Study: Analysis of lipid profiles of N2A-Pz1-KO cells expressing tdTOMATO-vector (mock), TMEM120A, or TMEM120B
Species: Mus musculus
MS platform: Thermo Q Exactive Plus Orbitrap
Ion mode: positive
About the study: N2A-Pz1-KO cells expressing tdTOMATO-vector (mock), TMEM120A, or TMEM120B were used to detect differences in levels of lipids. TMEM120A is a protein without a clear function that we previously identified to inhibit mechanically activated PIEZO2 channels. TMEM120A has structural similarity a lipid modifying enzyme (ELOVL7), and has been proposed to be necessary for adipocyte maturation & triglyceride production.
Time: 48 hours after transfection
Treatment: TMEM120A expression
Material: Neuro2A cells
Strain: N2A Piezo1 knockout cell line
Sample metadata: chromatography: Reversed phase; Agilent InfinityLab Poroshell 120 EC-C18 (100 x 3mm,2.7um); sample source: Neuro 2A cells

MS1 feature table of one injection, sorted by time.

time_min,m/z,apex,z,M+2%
14.01,905.3516,4.1e5,-,-
14.01,613.6427,4.1e5,-,-
14.01,686.1992,3.9e5,-,-
14.01,898.2495,3.2e5,-,-
14.01,785.6243,1.9e5,-,-
14.01,870.6201,1.7e5,-,-
14.01,566.9117,1.5e5,-,-
14.02,756.6340,4.1e5,-,-
14.02,863.6340,3.7e5,-,-
14.02,844.6388,3.7e5,-,-
14.02,851.6552,3.1e5,-,-
14.02,583.5289,2.5e5,-,-
14.02,821.6234,5.8e5,-,-
14.02,654.4719,2.7e5,-,-
14.02,780.6102,2.4e5,-,-
14.03,685.2020,5.9e5,-,-
14.03,679.5458,3.5e5,-,-
14.03,781.6152,2.4e5,-,-
14.03,776.5800,1.6e5,-,-
14.04,484.4507,6.4e5,-,-
14.04,686.5554,3.2e5,-,-
14.04,779.1030,2.3e5,-,-
14.04,608.5240,2.1e5,-,-
14.05,787.6585,6.3e5,-,-
14.05,888.3252,5.5e5,-,-
14.05,862.6312,4.4e5,-,-
14.05,845.6422,2.2e5,-,-
14.05,787.9098,1.6e5,-,-
14.06,720.5546,6.9e5,-,-
14.06,607.3780,2.3e5,-,-
14.07,890.7387,6.4e5,-,-
14.07,850.6789,5.3e5,-,-
14.07,757.6373,2.1e5,-,-
14.08,548.5394,4.5e5,-,-
14.08,485.4541,2.3e5,-,-
14.08,594.9436,1.8e5,-,-
14.08,789.3182,1.6e5,-,-
14.08,743.5413,1.3e5,-,-
14.08,872.6362,5.5e5,1,-
14.08,875.7196,5.3e5,1,-
14.08,721.5571,3.9e5,-,-
14.08,724.5137,1.8e5,-,-
14.09,799.6060,7.5e5,2,-
14.09,737.5456,6.5e5,-,-
14.09,823.6390,6.4e5,-,-
14.09,778.5893,5.4e5,-,-
14.09,414.3933,2.2e5,-,-
14.09,309.2264,1.9e5,-,-
14.09,776.6325,1.8e5,-,-
14.09,826.5703,1.7e5,-,-
14.09,791.5370,1.3e5,-,-
14.09,788.8568,1.2e5,-,-
14.10,709.5139,7.6e5,1,-
14.10,767.5827,7.4e5,-,-
14.10,850.6518,4.2e5,-,-
14.10,825.6661,3.2e5,-,-
14.10,979.3207,3.0e5,-,-
14.10,549.5426,2.6e5,-,-
14.10,736.6115,2.5e5,-,-
14.11,756.5795,5.3e5,-,-
14.11,784.6206,3.5e5,-,-
14.11,723.5105,3.0e5,-,-
14.11,568.5567,2.2e5,-,-
14.12,820.5832,3.9e5,-,-
14.12,810.3131,1.0e5,-,-
14.13,779.5926,3.2e5,-,-
14.13,721.5057,2.5e5,-,-
14.13,778.6208,1.4e5,-,-
14.13,605.5171,1.4e5,-,-
14.14,779.5768,7.0e5,-,-
14.14,683.4891,3.4e5,-,-
14.14,806.3614,2.6e5,-,-
14.14,776.5551,2.0e5,-,-
14.14,782.6499,1.8e5,-,-
14.14,499.4715,1.6e5,-,-
14.15,826.6307,4.9e5,-,-
14.15,560.5151,4.0e5,-,-
14.15,541.4822,2.8e5,-,-
14.15,619.5691,2.4e5,-,-
14.15,920.6356,2.3e5,-,-
14.15,982.2692,6.1e5,1,-
14.15,762.6275,5.7e5,-,-
14.15,807.6296,2.6e5,-,-
14.15,722.5260,2.3e5,-,-
14.15,607.3873,2.2e5,-,-
14.15,860.6363,1.9e5,-,-
14.15,738.5486,1.8e5,-,-
14.15,722.5093,1.5e5,-,-
14.15,819.5691,1.3e5,-,-
14.16,798.5894,6.0e5,-,-
14.16,831.6937,1.2e5,-,-
14.17,774.6548,4.6e5,1,-
14.17,874.6866,4.1e5,-,-
14.17,813.1158,2.8e5,-,-
14.17,827.6339,2.2e5,-,-
14.17,605.5495,2.2e5,-,-
14.17,782.5988,2.1e5,-,-
14.17,605.5331,2.1e5,-,-
14.17,793.6290,2.0e5,-,-
14.18,1020.3450,4.2e5,-,-
